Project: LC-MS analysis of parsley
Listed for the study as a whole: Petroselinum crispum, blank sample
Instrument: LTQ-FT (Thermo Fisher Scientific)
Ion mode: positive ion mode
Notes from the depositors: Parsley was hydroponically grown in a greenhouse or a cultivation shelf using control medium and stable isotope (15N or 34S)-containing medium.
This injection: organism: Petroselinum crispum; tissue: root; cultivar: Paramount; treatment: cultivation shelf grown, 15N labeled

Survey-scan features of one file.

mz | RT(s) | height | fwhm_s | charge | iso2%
611.2300 | 1419 | 1.4e4 | 19 | - | -
133.0987 | 1419 | 1.1e4 | 22 | - | -
517.2234 | 1424 | 1.9e4 | 20 | - | -
503.2458 | 1428 | 9.8e4 | 18 | - | -
388.1809 | 1433 | 6.0e4 | 17 | - | -
389.1778 | 1433 | 5.4e4 | 17 | - | -
959.6777 | 1441 | 1.4e4 | 60 | - | -
419.1299 | 1441 | 1.3e4 | 56 | - | -
523.2138 | 1445 | 1.5e5 | 26 | 1 | -
525.1915 | 1445 | 8.4e4 | 20 | - | -
661.2084 | 1445 | 6.1e4 | 26 | - | -
385.1381 | 1445 | 4.6e4 | 55 | - | -
243.1482 | 1445 | 3.5e4 | 45 | - | -
165.0544 | 1445 | 2.5e4 | 17 | - | -
573.3531 | 1445 | 2.3e4 | 17 | - | -
573.1939 | 1445 | 1.8e4 | 26 | - | -
747.0895 | 1445 | 1.3e4 | 68 | - | -
612.6450 | 1445 | 1.1e4 | 71 | - | -
371.1221 | 1449 | 4.7e4 | 18 | - | -
563.8345 | 1449 | 1.3e4 | 36 | - | -
967.4116 | 1449 | 1.1e4 | 90 | - | -
962.2431 | 1459 | 1.6e4 | 41 | - | -
273.0889 | 1469 | 5.6e4 | 12 | - | -
523.3746 | 1473 | 1.9e4 | 25 | - | -
484.0961 | 1476 | 9.6e4 | 46 | - | -
611.2302 | 1476 | 5.7e4 | 20 | - | -
475.2143 | 1476 | 4.1e4 | 25 | - | -
355.0539 | 1476 | 1.3e4 | 51 | - | -
133.0988 | 1476 | 1.2e4 | 20 | - | -
542.1148 | 1484 | 9.4e4 | 54 | - | -
497.1633 | 1490 | 2.4e4 | 51 | - | -
496.1653 | 1490 | 1.7e4 | 58 | - | -
479.1382 | 1490 | 1.2e4 | 38 | - | -
825.2301 | 1499 | 1.2e5 | 25 | 1 | -
883.2442 | 1499 | 6.4e4 | 22 | 1 | -
520.3401 | 1499 | 1.6e4 | 36 | - | -
482.0986 | 1499 | 1.4e4 | 41 | - | -
259.0811 | 1502 | 1.2e5 | 17 | - | -
1047.8739 | 1502 | 1.1e5 | 10 | 2 | -
707.7376 | 1502 | 8.0e4 | 14 | - | -
530.1854 | 1502 | 7.3e4 | 17 | - | -
394.0553 | 1502 | 6.1e4 | 30 | - | -
1217.9481 | 1502 | 4.9e4 | 10 | - | -
489.2068 | 1502 | 4.7e4 | 25 | - | -
517.7181 | 1502 | 3.8e4 | 22 | - | -
209.1021 | 1502 | 3.5e4 | 10 | - | -
562.9519 | 1502 | 3.0e4 | 25 | - | -
384.1861 | 1502 | 2.6e4 | 17 | - | -
959.6795 | 1502 | 2.4e4 | 36 | - | -
503.1959 | 1502 | 2.3e4 | 16 | - | -
560.3225 | 1502 | 2.1e4 | 19 | - | -
614.7425 | 1502 | 2.1e4 | 25 | - | -
673.2186 | 1502 | 2.1e4 | 35 | - | -
837.2891 | 1502 | 2.0e4 | 25 | - | -
440.0603 | 1502 | 1.8e4 | 30 | - | -
483.0714 | 1502 | 1.5e4 | 30 | - | -
518.8351 | 1502 | 1.3e4 | 53 | - | -
461.1388 | 1502 | 1.3e4 | 66 | - | -
681.2809 | 1505 | 1.6e5 | 14 | 1 | -
737.2689 | 1505 | 1.6e5 | 10 | - | -
549.2384 | 1505 | 1.5e5 | 14 | 1 | -
1074.3300 | 1505 | 1.4e5 | 17 | 1 | -
877.8068 | 1505 | 1.3e5 | 14 | - | -
705.2359 | 1505 | 1.3e5 | 17 | 1 | 23
1039.4441 | 1505 | 1.2e5 | 14 | - | -
363.1259 | 1505 | 1.1e5 | 25 | 1 | -
1045.3775 | 1505 | 1.1e5 | 17 | - | -
863.3289 | 1505 | 1.1e5 | 10 | 2 | -
870.3241 | 1505 | 1.1e5 | 14 | 2 | -
427.1444 | 1505 | 1.1e5 | 10 | - | -
1218.9500 | 1505 | 9.4e4 | 10 | - | -
471.1832 | 1505 | 9.4e4 | 17 | - | -
1038.4446 | 1505 | 8.7e4 | 14 | - | -
368.1036 | 1505 | 7.0e4 | 17 | - | -
726.3362 | 1505 | 7.0e4 | 14 | 1 | -
1219.4516 | 1505 | 6.7e4 | 10 | - | -
490.2118 | 1505 | 6.5e4 | 14 | - | -
700.7542 | 1505 | 6.4e4 | 17 | - | -
830.3485 | 1505 | 6.4e4 | 10 | - | -
693.2580 | 1505 | 6.3e4 | 13 | 2 | -
360.1171 | 1505 | 5.7e4 | 17 | 2 | -
1033.8994 | 1505 | 4.7e4 | 10 | - | -
742.3333 | 1505 | 4.3e4 | 10 | - | -
397.1331 | 1505 | 3.6e4 | 10 | - | -
964.8271 | 1505 | 3.2e4 | 25 | - | -
395.0624 | 1505 | 3.1e4 | 25 | - | -
750.2055 | 1505 | 2.7e4 | 17 | - | -
1043.4030 | 1505 | 2.3e4 | 20 | - | -
563.8386 | 1505 | 2.1e4 | 30 | - | -
747.0866 | 1505 | 2.1e4 | 30 | - | -
563.2231 | 1505 | 2.1e4 | 24 | - | -
402.1964 | 1505 | 2.1e4 | 13 | - | -
520.7168 | 1505 | 1.5e4 | 31 | - | -
698.1839 | 1505 | 1.5e4 | 13 | - | -
846.0708 | 1505 | 1.4e4 | 61 | - | -
441.0675 | 1507 | 4.3e4 | 25 | - | -
459.2200 | 1507 | 2.5e4 | 17 | - | -
365.1021 | 1507 | 1.6e4 | 35 | - | -
1127.6386 | 1507 | 1.5e4 | 46 | - | -
457.1085 | 1507 | 1.3e4 | 20 | - | -
757.3098 | 1512 | 4.1e4 | 23 | - | -
756.3123 | 1512 | 3.7e4 | 29 | - | -
654.2807 | 1512 | 1.8e4 | 12 | - | -
761.2694 | 1512 | 1.3e4 | 22 | - | -
777.2404 | 1515 | 1.3e4 | 22 | - | -
520.2206 | 1519 | 1.4e4 | 29 | - | -
521.2222 | 1519 | 1.1e4 | 24 | - | -
416.1754 | 1525 | 5.7e4 | 38 | - | -
417.1730 | 1525 | 5.7e4 | 35 | 1 | -
339.0915 | 1525 | 4.9e4 | 38 | - | -
207.2109 | 1525 | 3.3e4 | 16 | - | -
391.2033 | 1525 | 2.9e4 | 16 | - | -
177.0544 | 1525 | 2.8e4 | 16 | - | -
321.0810 | 1525 | 2.3e4 | 29 | - | -
382.2613 | 1525 | 2.3e4 | 16 | - | -
437.1045 | 1525 | 1.4e4 | 37 | - | -
399.1499 | 1525 | 1.3e4 | 32 | - | -
385.1382 | 1536 | 1.4e5 | 22 | - | -
249.0735 | 1541 | 1.1e4 | 22 | - | -
371.1096 | 1557 | 6.6e4 | 37 | 1 | -
611.1651 | 1562 | 1.2e5 | 47 | 1 | 9
484.0961 | 1562 | 1.2e5 | 20 | - | -
358.1702 | 1567 | 3.6e4 | 21 | - | -
359.1668 | 1567 | 3.2e4 | 21 | - | -
488.1603 | 1567 | 1.2e4 | 31 | - | -
489.1601 | 1567 | 1.1e4 | 35 | - | -
553.1476 | 1572 | 3.7e4 | 35 | 1 | -
274.0062 | 1572 | 1.4e4 | 116 | - | -
314.1441 | 1572 | 1.2e4 | 16 | - | -
507.1543 | 1578 | 1.6e4 | 20 | - | -
417.1726 | 1583 | 6.5e4 | 19 | 1 | -
416.1750 | 1583 | 6.3e4 | 19 | - | -
339.0916 | 1583 | 5.7e4 | 19 | - | -
321.0813 | 1583 | 2.5e4 | 13 | - | -
399.1502 | 1583 | 1.5e4 | 13 | - | -
461.1399 | 1583 | 1.3e4 | 19 | - | -
437.1040 | 1583 | 1.2e4 | 18 | - | -
385.1693 | 1583 | 1.1e4 | 23 | - | -
239.0580 | 1600 | 8.0e4 | 25 | 1 | -
351.0867 | 1600 | 5.7e4 | 25 | 1 | -
491.2095 | 1600 | 1.3e4 | 21 | - | -
537.1808 | 1612 | 2.7e4 | 26 | 1 | -
480.1699 | 1612 | 1.7e4 | 16 | - | -
483.0634 | 1612 | 1.2e4 | 26 | - | -
429.1901 | 1612 | 1.1e4 | 89 | - | -
371.1095 | 1620 | 6.8e4 | 19 | 1 | -
351.0865 | 1631 | 5.0e4 | 21 | - | -
411.1123 | 1636 | 1.4e5 | 26 | 1 | -
475.1787 | 1636 | 1.2e5 | 26 | 1 | -
474.1808 | 1636 | 1.1e5 | 26 | - | -
495.1102 | 1636 | 7.1e4 | 26 | 1 | -
239.0581 | 1636 | 4.9e4 | 20 | - | -
479.1362 | 1636 | 4.1e4 | 31 | - | -
502.2119 | 1636 | 3.3e4 | 20 | - | -
393.1019 | 1636 | 1.9e4 | 20 | - | -
623.2305 | 1636 | 1.6e4 | 29 | - | -
695.2073 | 1636 | 1.4e4 | 24 | - | -
457.1550 | 1636 | 1.1e4 | 20 | - | -
340.1596 | 1642 | 1.6e4 | 19 | - | -
460.2382 | 1646 | 3.5e4 | 23 | - | -
312.1282 | 1646 | 2.7e4 | 24 | - | -
249.0603 | 1646 | 2.3e4 | 24 | - | -
313.1250 | 1646 | 2.2e4 | 24 | - | -
488.1602 | 1655 | 1.4e5 | 27 | - | -
489.1582 | 1655 | 1.3e5 | 27 | 1 | -
425.0920 | 1655 | 1.1e5 | 27 | 1 | -
453.1210 | 1655 | 2.8e4 | 20 | - | -
509.0899 | 1655 | 2.0e4 | 27 | - | -
407.0812 | 1655 | 2.0e4 | 22 | - | -
637.2112 | 1655 | 1.9e4 | 22 | - | -
525.0519 | 1655 | 1.2e4 | 20 | - | -
469.1822 | 1655 | 1.1e4 | 22 | - | -
493.1143 | 1655 | 1.1e4 | 16 | - | -
516.1894 | 1655 | 1.1e4 | 22 | - | -
471.1336 | 1659 | 4.8e4 | 31 | - | -
842.3074 | 1659 | 4.1e4 | 27 | - | -
321.1302 | 1659 | 2.0e4 | 27 | - | -
320.1336 | 1659 | 1.9e4 | 22 | - | -
843.3107 | 1663 | 4.8e4 | 22 | 1 | -
261.0183 | 1663 | 2.6e4 | 56 | - | -
302.0446 | 1663 | 2.6e4 | 56 | - | -
537.1830 | 1663 | 2.0e4 | 14 | - | -
674.2870 | 1663 | 1.7e4 | 23 | - | -
1127.6308 | 1663 | 1.1e4 | 27 | - | -
393.1161 | 1666 | 7.4e4 | 23 | - | -
747.2660 | 1666 | 5.7e4 | 19 | 1 | -
377.1413 | 1666 | 5.5e4 | 23 | - | -
330.9980 | 1666 | 4.8e4 | 56 | - | -
675.2854 | 1666 | 2.0e4 | 19 | - | -
424.1023 | 1666 | 1.4e4 | 28 | - | -
529.1067 | 1666 | 1.3e4 | 15 | - | -
503.2223 | 1666 | 1.2e4 | 42 | - | -
675.7473 | 1666 | 1.2e4 | 41 | - | -
374.1324 | 1666 | 1.2e4 | 14 | - | -
762.2200 | 1669 | 3.3e4 | 19 | - | -
750.2003 | 1669 | 1.7e4 | 65 | - | -
453.0547 | 1669 | 1.5e4 | 46 | - | -
614.7399 | 1669 | 1.4e4 | 54 | - | -
562.0739 | 1669 | 1.2e4 | 32 | - | -
518.4635 | 1669 | 1.1e4 | 61 | - | -
411.1127 | 1673 | 9.4e4 | 21 | 1 | -
474.1808 | 1673 | 7.9e4 | 17 | - | -
475.1789 | 1673 | 7.6e4 | 17 | 1 | -
666.2811 | 1673 | 4.0e4 | 20 | - | -
667.2793 | 1673 | 3.7e4 | 17 | - | -
312.1291 | 1673 | 1.9e4 | 21 | - | -
460.2381 | 1678 | 4.0e4 | 15 | - | -
442.1001 | 1678 | 1.8e4 | 19 | - | -
479.1383 | 1678 | 1.4e4 | 25 | - | -
325.2026 | 1683 | 1.6e5 | 23 | 1 | -
749.2696 | 1683 | 3.4e4 | 26 | - | -
443.0995 | 1683 | 1.6e4 | 33 | - | -
606.2211 | 1688 | 1.7e4 | 17 | - | -
677.0202 | 1688 | 1.2e4 | 28 | - | -
517.2539 | 1692 | 2.3e4 | 22 | - | -
391.1185 | 1692 | 2.2e4 | 13 | - | -
295.1019 | 1695 | 1.4e5 | 13 | 1 | -
393.1156 | 1695 | 9.7e4 | 17 | - | -
527.1051 | 1695 | 9.6e4 | 22 | 1 | -
731.2938 | 1695 | 9.3e4 | 17 | 1 | -
355.1595 | 1695 | 8.8e4 | 13 | 1 | -
487.2016 | 1695 | 7.5e4 | 13 | - | -
377.1413 | 1695 | 7.4e4 | 17 | 1 | -
425.0919 | 1695 | 7.3e4 | 13 | - | -
747.2678 | 1695 | 7.3e4 | 17 | - | -
488.1606 | 1695 | 7.0e4 | 17 | - | -
615.1701 | 1695 | 5.8e4 | 22 | - | -
526.0966 | 1695 | 5.4e4 | 22 | - | -
762.2229 | 1695 | 5.4e4 | 13 | - | -
408.0706 | 1695 | 5.0e4 | 22 | - | -
843.3104 | 1695 | 4.7e4 | 13 | - | -
880.2504 | 1695 | 4.7e4 | 13 | - | -
842.3109 | 1695 | 4.4e4 | 13 | - | -
382.1191 | 1695 | 3.3e4 | 13 | - | -
1116.3737 | 1695 | 3.1e4 | 18 | - | -
851.3013 | 1695 | 3.1e4 | 13 | - | -
543.1483 | 1695 | 3.0e4 | 17 | - | -
485.1993 | 1695 | 2.9e4 | 23 | - | -
259.0811 | 1695 | 2.7e4 | 22 | - | -
409.0774 | 1695 | 2.7e4 | 13 | - | -
455.0838 | 1695 | 2.5e4 | 27 | - | -
223.1174 | 1695 | 2.4e4 | 13 | - | -
374.1331 | 1695 | 2.2e4 | 18 | - | -
487.2522 | 1695 | 2.1e4 | 23 | - | -
962.2426 | 1695 | 1.9e4 | 54 | - | -
398.1998 | 1695 | 1.7e4 | 23 | - | -
416.2125 | 1695 | 1.7e4 | 46 | - | -
561.1967 | 1695 | 1.4e4 | 128 | - | -
277.0917 | 1695 | 1.4e4 | 30 | - | -
497.1453 | 1695 | 1.3e4 | 35 | - | -
402.1992 | 1695 | 1.3e4 | 20 | - | -
1125.8789 | 1695 | 1.2e4 | 32 | - | -
403.1926 | 1695 | 1.1e4 | 31 | - | -
875.3884 | 1697 | 5.7e4 | 13 | 1 | -
637.2097 | 1697 | 3.3e4 | 30 | - | -
520.2403 | 1697 | 2.2e4 | 13 | - | -
516.9749 | 1697 | 1.9e4 | 144 | - | -
407.0821 | 1697 | 1.3e4 | 17 | - | -
518.8385 | 1697 | 1.3e4 | 149 | - | -
481.1359 | 1697 | 1.3e4 | 55 | - | -
675.2808 | 1701 | 1.7e4 | 12 | - | -
674.2857 | 1701 | 1.5e4 | 15 | - | -
430.2270 | 1701 | 1.3e4 | 22 | - | -
469.1825 | 1705 | 1.1e5 | 17 | - | -
491.2094 | 1705 | 3.2e4 | 17 | - | -
321.1295 | 1705 | 2.2e4 | 18 | - | -
320.1337 | 1705 | 2.0e4 | 15 | - | -
601.2244 | 1707 | 6.7e4 | 23 | - | -
639.2602 | 1707 | 5.1e4 | 23 | - | -
473.1854 | 1707 | 4.1e4 | 17 | - | -
490.2135 | 1707 | 3.6e4 | 17 | - | -
483.1973 | 1707 | 2.5e4 | 14 | - | -
453.1718 | 1707 | 1.9e4 | 18 | - | -
230.0238 | 1707 | 1.3e4 | 63 | - | -
452.1751 | 1710 | 2.0e4 | 19 | - | -
177.0543 | 1719 | 6.1e4 | 18 | - | -
383.1673 | 1719 | 5.6e4 | 18 | - | -
235.1092 | 1719 | 4.1e4 | 18 | - | -
750.2057 | 1719 | 2.0e4 | 36 | - | -
847.0687 | 1719 | 1.1e4 | 29 | - | -
777.1568 | 1724 | 1.6e5 | 22 | 1 | 18
607.2205 | 1724 | 1.2e5 | 18 | - | -
277.0913 | 1724 | 1.1e5 | 22 | - | -
606.2225 | 1724 | 1.1e5 | 14 | - | -
249.0603 | 1724 | 4.6e4 | 18 | - | -
642.1048 | 1724 | 4.4e4 | 23 | - | -
776.1606 | 1724 | 3.8e4 | 22 | - | -
390.0462 | 1724 | 3.4e4 | 18 | - | -
643.1145 | 1724 | 3.4e4 | 18 | - | -
231.0496 | 1724 | 3.3e4 | 18 | - | -
365.0657 | 1724 | 2.6e4 | 26 | - | -
389.0392 | 1724 | 2.3e4 | 23 | - | -
719.1409 | 1724 | 2.3e4 | 22 | - | -
562.0743 | 1724 | 1.6e4 | 29 | - | -
627.1515 | 1728 | 7.2e4 | 18 | - | -
611.1784 | 1728 | 6.4e4 | 18 | - | -
340.1595 | 1728 | 5.0e4 | 18 | - | -
333.0577 | 1728 | 4.5e4 | 41 | - | -
317.0829 | 1728 | 4.3e4 | 26 | - | -
755.2725 | 1728 | 3.8e4 | 29 | - | -
562.9509 | 1728 | 1.9e4 | 105 | - | -
639.2607 | 1733 | 5.9e4 | 18 | - | -
460.1787 | 1733 | 2.3e4 | 25 | - | -
518.4669 | 1733 | 1.1e4 | 37 | - | -
521.2350 | 1737 | 1.0e5 | 16 | - | -
964.8269 | 1737 | 2.1e4 | 147 | - | -
843.0968 | 1737 | 1.9e4 | 28 | - | -
747.0915 | 1737 | 1.6e4 | 83 | - | -
677.0206 | 1737 | 1.6e4 | 50 | - | -
614.7403 | 1737 | 1.4e4 | 59 | - | -
673.2219 | 1737 | 1.3e4 | 79 | - | -
167.0830 | 1741 | 1.3e5 | 23 | 1 | -
549.2424 | 1741 | 7.4e4 | 20 | - | -
551.2458 | 1741 | 5.0e4 | 12 | - | -
208.1095 | 1741 | 3.0e4 | 20 | - | -
557.3583 | 1741 | 2.7e4 | 23 | - | -
509.1970 | 1741 | 1.5e4 | 18 | - | -
483.1973 | 1745 | 7.2e4 | 14 | - | -
601.2250 | 1748 | 5.9e4 | 14 | 1 | -
457.1906 | 1748 | 3.1e4 | 23 | - | -
433.1466 | 1748 | 3.1e4 | 19 | - | -
340.1599 | 1751 | 3.0e4 | 20 | - | -
312.1284 | 1755 | 1.4e5 | 20 | - | -
589.1963 | 1755 | 1.3e5 | 17 | - | -
313.1251 | 1755 | 1.1e5 | 20 | 1 | -
277.0914 | 1755 | 7.9e4 | 17 | - | -
607.2209 | 1755 | 5.4e4 | 17 | - | -
249.0603 | 1755 | 3.4e4 | 17 | - | -
231.0497 | 1755 | 2.1e4 | 34 | - | -
532.2247 | 1755 | 1.6e4 | 40 | - | -
560.3223 | 1755 | 1.3e4 | 47 | - | -
324.2064 | 1760 | 1.1e5 | 26 | - | -
177.0543 | 1760 | 4.0e4 | 14 | - | -
309.1301 | 1760 | 2.0e4 | 25 | - | -
373.1824 | 1760 | 2.0e4 | 19 | - | -
372.1857 | 1760 | 1.6e4 | 19 | - | -
369.0945 | 1760 | 1.2e4 | 32 | - | -
433.1470 | 1774 | 3.7e4 | 13 | - | -
543.0996 | 1774 | 1.4e4 | 18 | - | -
509.1078 | 1783 | 4.1e4 | 17 | - | -
533.0584 | 1783 | 1.7e4 | 17 | - | -
451.1566 | 1783 | 1.6e4 | 51 | - | -
533.2191 | 1783 | 1.6e4 | 18 | - | -
450.1599 | 1783 | 1.5e4 | 17 | - | -
623.1648 | 1787 | 1.2e4 | 21 | - | -
243.0966 | 1799 | 2.1e4 | 26 | - | -
711.1953 | 1799 | 1.2e4 | 29 | - | -
463.2036 | 1804 | 5.0e4 | 22 | 1 | -
266.1725 | 1804 | 1.9e4 | 31 | - | -
494.1335 | 1804 | 1.7e4 | 18 | - | -
479.1779 | 1804 | 1.5e4 | 22 | - | -
259.0709 | 1804 | 1.3e4 | 35 | - | -
203.1041 | 1804 | 1.2e4 | 35 | - | -
450.1602 | 1809 | 1.7e4 | 30 | - | -
485.0794 | 1809 | 1.3e4 | 21 | - | -
962.2459 | 1809 | 1.1e4 | 33 | - | -
494.1868 | 1820 | 2.9e4 | 18 | - | -
495.1838 | 1820 | 2.7e4 | 23 | - | -
631.2198 | 1820 | 1.5e4 | 13 | - | -
582.1652 | 1825 | 1.6e4 | 22 | - | -
583.1639 | 1825 | 1.6e4 | 22 | - | -
579.1750 | 1829 | 2.1e4 | 36 | 1 | -
425.0395 | 1831 | 1.9e4 | 23 | - | -
745.3123 | 1831 | 1.2e4 | 19 | - | -
431.0258 | 1835 | 1.6e4 | 19 | - | -
731.2986 | 1840 | 1.3e4 | 27 | - | -
430.1911 | 1844 | 1.1e5 | 35 | - | -
339.0916 | 1844 | 9.3e4 | 40 | 1 | -
413.1645 | 1844 | 5.2e4 | 40 | - | -
321.0812 | 1844 | 3.9e4 | 40 | - | -
825.3214 | 1844 | 2.7e4 | 15 | - | -
413.2013 | 1844 | 1.3e4 | 26 | - | -
962.2425 | 1844 | 1.2e4 | 68 | - | -
458.2232 | 1844 | 1.2e4 | 11 | - | -
513.0885 | 1844 | 1.1e4 | 31 | - | -
494.1862 | 1848 | 2.1e4 | 19 | - | -
342.2114 | 1858 | 2.2e4 | 18 | - | -
480.1705 | 1858 | 2.1e4 | 18 | - | -
431.0266 | 1858 | 1.2e4 | 14 | - | -
431.1887 | 1862 | 1.1e5 | 35 | 1 | -
842.3477 | 1862 | 1.7e4 | 16 | - | -
435.1465 | 1862 | 1.5e4 | 40 | - | -
451.1203 | 1862 | 1.5e4 | 35 | - | -
516.9738 | 1862 | 1.2e4 | 118 | - | -
446.2225 | 1865 | 1.1e5 | 31 | - | -
447.2202 | 1865 | 9.4e4 | 19 | 1 | -
467.1520 | 1865 | 8.9e4 | 33 | 1 | -
451.1778 | 1865 | 6.3e4 | 33 | 1 | -
490.2488 | 1865 | 2.4e4 | 19 | - | -
429.1958 | 1865 | 1.5e4 | 29 | - | -
183.0858 | 1865 | 1.2e4 | 16 | - | -
355.1278 | 1870 | 3.4e4 | 47 | - | -
297.1540 | 1870 | 1.1e4 | 35 | - | -
553.1891 | 1875 | 1.6e4 | 15 | - | -
425.0918 | 1877 | 5.0e4 | 22 | - | -
503.1742 | 1877 | 3.8e4 | 13 | - | -
502.1756 | 1877 | 3.4e4 | 22 | - | -
459.1343 | 1877 | 1.3e4 | 58 | - | -
480.1710 | 1880 | 2.5e4 | 17 | - | -
481.1704 | 1880 | 2.3e4 | 39 | - | -
